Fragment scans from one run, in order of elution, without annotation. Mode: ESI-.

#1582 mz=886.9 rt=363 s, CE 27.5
(419.3,7)
(581.4,24)
(588.8,6)
(599.5,4)
(738.4,35)
(739.6,48)
(755.7,4)
(764.8,56)
(765.6,72)
(766.6,21)
(808.5,14)
(809.3,11)
(811.2,5)
(813.0,7)
(817.8,4)
(823.1,22)
(823.8,59)
(824.7,100)
(825.8,30)
(826.8,34)
(827.8,12)
(835.7,14)
(836.7,8)
(841.8,5)
(868.9,6)
(886.8,7)

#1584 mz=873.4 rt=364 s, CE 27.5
(726.6,100)
(741.6,91)
(752.5,14)
(811.7,9)

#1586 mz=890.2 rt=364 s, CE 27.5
(726.7,19)
(727.7,90)
(728.6,100)
(741.5,23)
(742.6,11)
(753.6,10)
(754.6,9)
(767.6,17)
(768.6,14)
(812.5,5)
(826.6,12)
(827.8,5)

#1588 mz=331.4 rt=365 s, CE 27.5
(313.4,100)
(314.4,16)

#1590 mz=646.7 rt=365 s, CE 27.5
(237.3,5)
(263.2,21)
(347.4,13)
(364.4,32)
(365.4,51)
(366.4,15)
(367.4,8)
(390.5,100)
(391.5,25)
(392.4,10)
(406.5,20)
(598.7,15)
(599.8,5)
(614.7,29)
(615.8,20)
(616.6,82)
(617.6,32)
(627.5,33)
(628.6,25)
(629.7,7)

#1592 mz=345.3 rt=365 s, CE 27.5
(313.4,100)
(314.3,13)

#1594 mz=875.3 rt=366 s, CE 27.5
(726.6,100)
(727.6,43)
(741.6,40)
(742.7,18)
(743.9,8)
(752.7,12)
(753.7,9)

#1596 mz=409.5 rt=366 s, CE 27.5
(335.2,100)
(336.2,26)
(352.4,4)
(391.2,27)
(392.3,7)

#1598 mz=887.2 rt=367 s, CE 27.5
(283.2,17)
(419.3,17)
(580.9,9)
(581.5,20)
(582.4,5)
(599.5,9)
(601.0,4)
(738.5,14)
(739.7,36)
(755.6,4)
(764.8,23)
(765.6,99)
(766.7,27)
(798.0,4)
(809.6,13)
(810.7,5)
(823.7,49)
(824.7,100)
(825.7,10)
(826.6,45)
(827.7,17)
(841.8,4)
(869.6,4)

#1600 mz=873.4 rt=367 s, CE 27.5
(726.6,100)
(741.7,87)
(752.7,15)
(811.6,9)

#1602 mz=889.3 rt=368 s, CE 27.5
(726.6,100)
(727.6,24)
(740.7,21)
(741.8,11)
(752.6,7)
(766.6,8)
(767.5,11)
(811.6,4)
(825.6,8)
(826.6,6)

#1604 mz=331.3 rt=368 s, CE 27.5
(313.3,100)
(314.4,14)

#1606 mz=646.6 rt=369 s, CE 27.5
(237.3,6)
(263.2,24)
(264.4,4)
(347.4,15)
(364.4,30)
(365.4,66)
(366.4,17)
(367.4,8)
(390.4,100)
(391.4,27)
(392.5,11)
(406.5,18)
(407.6,4)
(598.6,20)
(599.6,6)
(614.7,33)
(615.9,19)
(616.7,86)
(617.7,37)
(627.5,41)
(628.5,28)
(629.7,9)

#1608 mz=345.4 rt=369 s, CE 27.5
(313.3,100)
(314.3,18)
(331.3,4)

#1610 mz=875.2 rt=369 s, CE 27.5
(726.6,100)
(727.6,37)
(741.7,33)
(742.7,16)
(743.8,6)
(752.8,14)
(753.7,5)

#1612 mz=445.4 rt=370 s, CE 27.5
(191.1,10)
(295.3,4)
(313.3,100)
(314.4,19)
(331.3,4)
(415.4,34)
(416.4,10)
(427.4,13)
(428.4,5)

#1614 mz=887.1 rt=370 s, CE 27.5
(283.1,8)
(328.9,5)
(419.3,19)
(581.6,23)
(582.4,7)
(601.3,4)
(738.6,13)
(739.5,32)
(755.6,10)
(764.4,17)
(765.6,94)
(766.6,18)
(809.7,17)
(823.0,5)
(823.7,51)
(824.6,100)
(825.9,20)
(826.7,41)
(827.6,7)
(856.1,4)
(867.5,5)
(868.5,8)

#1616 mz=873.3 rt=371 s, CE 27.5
(726.6,7)
(741.6,100)
(811.7,4)

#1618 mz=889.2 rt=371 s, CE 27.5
(726.6,100)
(727.7,23)
(740.7,25)
(741.7,9)
(752.7,8)
(766.7,11)
(767.6,11)
(811.8,5)
(825.6,10)
(826.6,8)

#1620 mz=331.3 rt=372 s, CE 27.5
(313.3,100)
(314.3,15)

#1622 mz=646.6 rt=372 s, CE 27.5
(237.4,6)
(263.2,21)
(264.3,6)
(347.4,14)
(364.4,35)
(365.4,53)
(366.4,14)
(367.4,6)
(390.4,100)
(391.4,22)
(392.5,8)
(406.4,15)
(407.4,5)
(598.6,15)
(599.7,6)
(614.7,31)
(615.7,18)
(616.6,80)
(617.7,36)
(627.5,38)
(628.6,24)
(629.7,7)

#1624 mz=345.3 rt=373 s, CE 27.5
(313.3,100)
(314.3,12)

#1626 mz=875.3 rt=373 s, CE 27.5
(726.6,100)
(727.7,44)
(741.7,23)
(742.7,15)
(743.7,5)
(752.7,12)
(753.6,7)
(811.6,5)

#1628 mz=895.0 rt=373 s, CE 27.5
(648.6,43)
(674.7,30)
(731.5,24)
(732.6,70)
(746.5,89)
(747.8,29)
(751.5,100)
(758.6,24)
(760.9,25)
(761.8,34)
(791.5,35)
(810.7,40)
(811.7,27)
(817.5,26)
(830.5,34)
(831.2,97)
(832.0,53)
(833.6,41)
(834.6,92)
(835.6,25)
(848.6,39)
(850.5,62)
(856.1,28)
(865.5,96)
(871.4,26)
(876.4,67)
(881.0,24)
(893.3,28)

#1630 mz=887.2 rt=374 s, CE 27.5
(355.1,5)
(579.2,5)
(738.9,13)
(739.7,29)
(764.6,11)
(765.6,85)
(766.5,19)
(798.8,6)
(809.4,18)
(823.8,35)
(824.7,100)
(825.8,16)
(826.6,42)
(827.7,11)
(854.2,10)

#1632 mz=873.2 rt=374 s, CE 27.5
(726.7,14)
(741.7,100)

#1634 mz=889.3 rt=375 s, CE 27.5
(726.6,100)
(727.7,47)
(740.5,28)
(741.5,11)
(752.7,8)
(753.8,7)
(766.6,11)
(767.6,13)
(811.6,5)
(825.5,9)
(826.6,10)

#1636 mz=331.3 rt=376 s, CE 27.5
(313.3,100)
(314.3,22)
(331.2,5)

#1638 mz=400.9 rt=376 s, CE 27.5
(294.9,85)
(296.0,4)
(400.9,100)

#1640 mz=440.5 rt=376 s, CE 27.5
(378.8,6)
(400.9,100)
(438.9,13)

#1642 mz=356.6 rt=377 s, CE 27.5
(295.0,100)
(310.9,15)
(312.1,36)
(312.8,36)
(323.9,4)

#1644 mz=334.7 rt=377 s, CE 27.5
(294.9,100)

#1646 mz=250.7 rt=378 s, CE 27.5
(179.0,5)
(188.9,27)
(206.6,100)
(233.0,11)
(235.2,8)

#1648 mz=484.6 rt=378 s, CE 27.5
(378.9,4)
(400.9,10)
(440.8,100)
(461.7,7)

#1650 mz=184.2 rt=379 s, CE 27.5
(57.0,11)
(69.1,12)
(72.9,6)
(83.2,5)
(88.9,58)
(92.9,14)
(97.0,24)
(101.0,51)
(109.0,20)
(113.9,5)
(123.0,12)
(124.9,6)
(137.1,9)
(139.0,100)
(140.1,37)
(141.1,50)
(151.0,23)
(152.0,9)
(153.1,5)
(155.1,20)
(156.3,5)
(164.3,6)
(165.0,60)
(166.0,13)
(166.9,31)
(168.1,14)
(184.1,4)

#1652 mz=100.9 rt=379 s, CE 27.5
(56.9,21)
(100.9,100)

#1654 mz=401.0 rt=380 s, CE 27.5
(294.9,65)
(296.0,5)
(357.0,8)
(378.0,11)
(383.0,8)
(386.8,3)
(400.8,100)

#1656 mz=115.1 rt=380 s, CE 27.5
(70.9,12)
(87.1,1)
(96.8,2)
(115.0,100)

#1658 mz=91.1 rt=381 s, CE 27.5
(59.0,4)
(70.9,6)
(88.8,2)
(91.0,100)

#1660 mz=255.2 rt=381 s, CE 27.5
(210.9,7)
(236.9,100)
(238.1,5)
(255.0,15)

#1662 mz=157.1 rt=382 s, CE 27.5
(94.9,1)
(110.9,1)
(112.2,1)
(113.0,7)
(127.0,1)
(128.1,1)
(138.2,2)
(139.0,6)
(157.1,100)

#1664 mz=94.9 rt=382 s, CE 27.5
(94.1,4)
(94.9,100)

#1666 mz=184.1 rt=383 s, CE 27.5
(56.8,5)
(73.1,5)
(89.0,37)
(93.1,5)
(101.0,13)
(108.6,4)
(109.4,7)
(111.1,5)
(121.0,13)
(125.0,23)
(137.0,5)
(139.0,100)
(140.0,14)
(141.0,8)
(147.1,5)
(153.1,7)
(155.0,6)
(165.0,59)
(166.0,6)
(167.1,9)

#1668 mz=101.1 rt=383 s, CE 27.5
(57.0,12)
(101.0,100)

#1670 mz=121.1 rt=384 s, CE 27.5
(77.0,4)
(121.0,100)

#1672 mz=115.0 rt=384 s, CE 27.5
(71.0,3)
(97.0,1)
(115.0,100)

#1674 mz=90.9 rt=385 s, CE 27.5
(59.0,2)
(70.8,6)
(88.9,3)
(90.9,100)

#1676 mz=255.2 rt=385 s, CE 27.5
(236.9,100)
(237.9,6)
(246.0,5)
(255.1,18)

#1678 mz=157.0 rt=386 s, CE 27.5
(70.9,1)
(95.1,1)
(111.1,2)
(112.0,1)
(113.0,8)
(125.1,2)
(138.2,4)
(139.0,10)
(157.1,100)

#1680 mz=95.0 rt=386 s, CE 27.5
(94.9,100)

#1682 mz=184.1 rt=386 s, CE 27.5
(56.9,8)
(68.8,5)
(89.0,44)
(95.0,6)
(97.2,8)
(100.8,13)
(109.1,13)
(113.0,14)
(121.1,6)
(124.9,6)
(137.2,5)
(139.0,100)
(140.1,7)
(141.1,31)
(155.1,11)
(157.0,5)
(165.1,75)
(166.1,12)
(167.1,15)

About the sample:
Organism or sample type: Rattus norvegicus
Mass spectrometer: Thermo Q Exactive Orbitrap
Preparation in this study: Brain hemisphere flash frozen in liquid nitrogen; reversed phase ACE Excel 2 C18-PFP column (100 x 2.1 mm, 2 um); Thermo Q Exactive Orbitrap, positive and negative modes.
Material: brain tissue
Method: negative mode, reversed phase C18-PFP
Sample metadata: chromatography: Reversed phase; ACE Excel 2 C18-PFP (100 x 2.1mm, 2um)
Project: Cocaine administration and withdrawal
